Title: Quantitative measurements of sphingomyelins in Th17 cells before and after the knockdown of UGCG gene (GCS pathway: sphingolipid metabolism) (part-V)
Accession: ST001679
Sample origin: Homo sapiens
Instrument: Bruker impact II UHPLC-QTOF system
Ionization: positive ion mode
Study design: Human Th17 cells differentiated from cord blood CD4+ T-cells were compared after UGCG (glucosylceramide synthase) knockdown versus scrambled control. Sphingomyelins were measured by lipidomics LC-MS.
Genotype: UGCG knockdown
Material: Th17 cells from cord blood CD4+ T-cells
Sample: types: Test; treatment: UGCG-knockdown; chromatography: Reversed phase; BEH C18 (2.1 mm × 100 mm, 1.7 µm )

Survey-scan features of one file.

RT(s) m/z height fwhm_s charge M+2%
243 339.285 1.7e4 4 1 5
243 681.492 8.2e3 4 2 -
244 659.479 1.0e4 4 2 -
244 399.324 5.9e3 5 1 -
245 445.118 1.4e4 4 1 28
245 637.466 9.3e3 5 2 -
247 615.453 1.0e4 5 2 -
248 429.238 3.1e5 5 1 9
248 391.282 3.0e5 4 1 -
248 413.264 1.4e5 5 1 4
248 494.230 9.5e4 5 1 47
248 279.157 5.4e4 4 1 3
248 261.147 1.7e4 4 1 -
248 375.345 1.4e4 6 1 4
248 450.355 6.9e3 4 1 9
248 464.371 5.9e3 4 1 9
248 803.539 9.0e4 4 1 16
248 758.532 1.4e4 5 1 18
248 593.440 1.0e4 5 2 -
248 470.230 7.6e3 5 1 46
250 571.427 9.1e3 5 2 -
251 371.314 2.3e4 4 1 3
251 409.269 1.9e4 4 1 9
251 393.292 1.7e4 7 1 5
252 397.269 1.1e4 4 1 10
252 549.414 9.2e3 5 2 -
252 381.295 7.0e3 4 1 -
253 955.563 2.6e4 4 1 29
253 527.401 6.9e3 5 2 -
253 934.634 6.8e3 4 1 27
255 328.265 1.3e5 6 1 5
255 426.278 3.5e4 5 1 12
255 410.304 3.1e4 5 1 8
255 450.244 1.3e4 5 1 50
257 622.442 1.5e4 4 1 9
257 702.211 1.5e4 4 1 52
258 648.457 8.2e3 5 1 10
260 368.423 3.5e4 4 1 4
261 459.300 6.2e3 4 1 7
262 822.479 1.8e4 4 1 20
273 419.313 7.3e3 15 1 -
273 457.270 1.2e4 14 1 11
274 596.221 1.4e4 4 1 41
274 441.296 6.1e3 14 1 -
275 408.197 7.1e3 5 1 50
276 338.340 5.9e4 4 1 4
276 376.296 2.0e4 4 1 10
276 400.262 1.9e4 4 1 44
276 360.322 1.7e4 4 1 4
281 508.374 3.6e4 4 1 10
281 492.400 2.0e4 5 1 6
281 470.418 1.6e4 5 1 7
282 509.322 1.5e4 4 1 12
282 488.392 7.9e3 4 1 9
285 776.229 1.1e4 4 1 61
285 650.473 2.1e4 5 1 8
288 507.323 6.6e3 4 1 -
291 676.488 1.4e4 10 1 -
294 702.504 9.2e3 11 1 20
304 670.239 1.5e4 4 1 45
304 485.301 1.7e4 4 1 12
304 447.344 1.0e4 5 1 10
309 495.343 1.2e4 4 1 12
310 521.359 8.5e3 6 1 15
311 537.353 2.6e4 4 1 11
311 516.423 1.2e4 4 1 10
311 850.248 8.2e3 4 1 70
316 489.313 7.7e3 8 1 60
317 678.504 2.8e5 4 1 10
317 569.361 1.9e4 5 1 17
317 716.459 1.7e4 4 1 17
317 700.486 1.4e4 4 1 11
317 531.405 1.3e4 4 1 8
317 1215.733 1.3e4 4 1 36
317 553.387 1.2e4 5 1 11
319 675.540 4.6e4 5 1 10
322 383.329 6.1e3 6 1 -
323 704.519 2.5e5 10 1 10
323 742.475 1.7e4 9 1 18
323 726.501 1.4e4 9 1 -
324 730.535 1.4e5 9 1 12
324 971.724 1.7e4 4 1 28
324 955.750 1.2e4 4 1 23
324 768.490 1.1e4 11 1 21
324 752.517 8.0e3 11 1 -
326 367.334 5.5e4 4 1 -
326 385.344 3.0e4 4 1 6
326 625.516 1.2e4 4 1 13
327 662.472 7.4e3 4 1 -
327 688.488 1.5e4 4 1 12
327 575.501 1.0e4 10 1 11
328 549.485 9.0e3 5 1 11
329 773.492 1.5e4 4 1 26
329 733.500 9.6e3 5 1 24
329 789.466 8.5e3 4 1 35
329 756.550 3.7e4 10 1 13
329 701.556 1.3e4 5 1 -
332 744.257 1.2e4 4 1 57
332 714.503 7.5e3 9 1 18
333 692.519 1.3e4 4 1 12
334 718.535 1.1e4 10 1 12
334 806.565 6.6e3 4 1 -
335 689.556 1.1e4 5 - -
336 664.524 1.1e4 4 1 9
336 593.501 6.1e3 5 1 11
340 565.384 1.5e4 4 1 14
340 544.455 7.1e3 4 1 9
342 690.541 9.0e3 8 1 14
344 808.581 3.3e4 5 1 14
344 722.508 1.1e4 6 1 -
345 782.566 8.3e4 4 1 -
345 384.231 4.0e4 94 1 -
345 820.520 7.3e3 4 1 -
345 383.329 6.6e3 6 1 -
345 804.548 6.1e3 5 1 -
345 640.584 7.8e3 4 1 12
346 368.257 5.4e4 27 1 6
347 369.350 1.9e5 4 1 5
347 744.491 1.5e5 4 1 16
347 864.491 2.0e4 5 1 13
347 880.463 1.3e4 5 1 20
347 812.479 9.2e3 5 1 24
347 836.443 8.1e3 5 1 50
348 706.535 2.1e6 4 1 10
348 728.517 2.0e5 4 1 11
348 754.532 2.0e5 9 1 11
348 768.456 3.8e4 4 1 53
348 862.620 2.6e4 4 1 18
348 601.516 9.9e3 4 1 14
348 742.027 7.6e3 4 1 -
348 862.459 7.5e3 10 1 -
348 706.737 6.3e3 3 1 -
348 732.551 2.1e6 9 1 11
348 770.506 1.5e5 10 1 18
348 794.472 6.6e4 9 1 53
348 822.525 2.5e4 12 - -
348 890.506 1.7e4 10 1 15
348 838.494 9.8e3 9 1 21
348 844.610 8.5e3 4 1 16
349 792.550 6.4e3 8 - -
351 703.572 1.4e6 5 1 10
351 725.554 1.8e5 5 1 11
351 741.527 1.3e5 4 1 14
351 766.535 4.9e4 5 1 15
351 765.493 2.2e4 5 1 57
351 793.543 1.3e4 5 1 13
351 861.528 8.8e3 5 1 14
351 833.480 7.1e3 5 1 48
352 740.520 5.8e4 4 - -
352 343.285 1.6e4 5 2 -
352 846.503 7.9e3 10 1 63
352 758.566 5.7e5 9 1 12
352 784.582 1.4e5 9 1 13
352 780.548 5.6e4 9 1 -
352 796.520 5.5e4 10 1 19
352 820.488 2.4e4 9 1 58
352 806.564 1.4e4 9 1 -
352 823.529 1.2e4 12 1 16
352 848.537 8.6e3 11 1 16
353 627.532 4.3e4 4 1 -
353 748.525 2.0e4 4 1 -
353 906.479 1.1e4 11 1 23
355 664.488 1.1e4 5 1 11
356 716.520 9.4e4 8 1 11
356 690.504 9.3e4 5 1 10
356 577.517 4.3e4 10 1 9
356 603.532 2.8e4 10 1 10
356 738.503 8.8e3 8 1 -
356 712.486 9.1e3 5 1 14
356 818.276 7.8e3 4 1 69
357 810.597 3.8e4 5 1 15
357 722.553 8.8e3 5 1 -
357 700.569 7.0e3 5 1 14
358 522.595 8.4e3 5 1 -
358 682.559 7.5e3 4 1 15
359 742.535 4.9e4 10 - -
360 794.602 7.2e3 5 1 16
360 690.538 1.2e4 4 1 -
362 768.587 2.6e4 4 1 -
362 746.566 4.4e4 5 1 11
362 772.582 1.1e4 9 1 18
363 720.551 4.6e4 4 1 -
363 836.611 6.8e3 7 - -
363 750.540 4.0e4 5 1 13
364 705.588 1.5e5 5 1 10
364 743.540 2.8e4 9 1 11
364 727.569 1.7e4 5 1 -
364 724.525 1.5e5 4 1 12
364 768.551 3.4e4 5 - -
364 746.507 1.4e4 4 1 14
364 610.182 1.3e4 4 1 43
364 408.197 8.8e3 13 1 54
364 824.402 6.3e3 4 1 57
365 629.548 2.1e4 5 1 11
365 716.554 8.9e3 5 - -
366 692.556 2.0e5 4 1 10
366 730.512 2.0e4 4 1 17
366 714.537 1.8e4 4 1 -
366 756.531 1.7e4 3 1 24
366 780.495 6.9e3 4 1 62
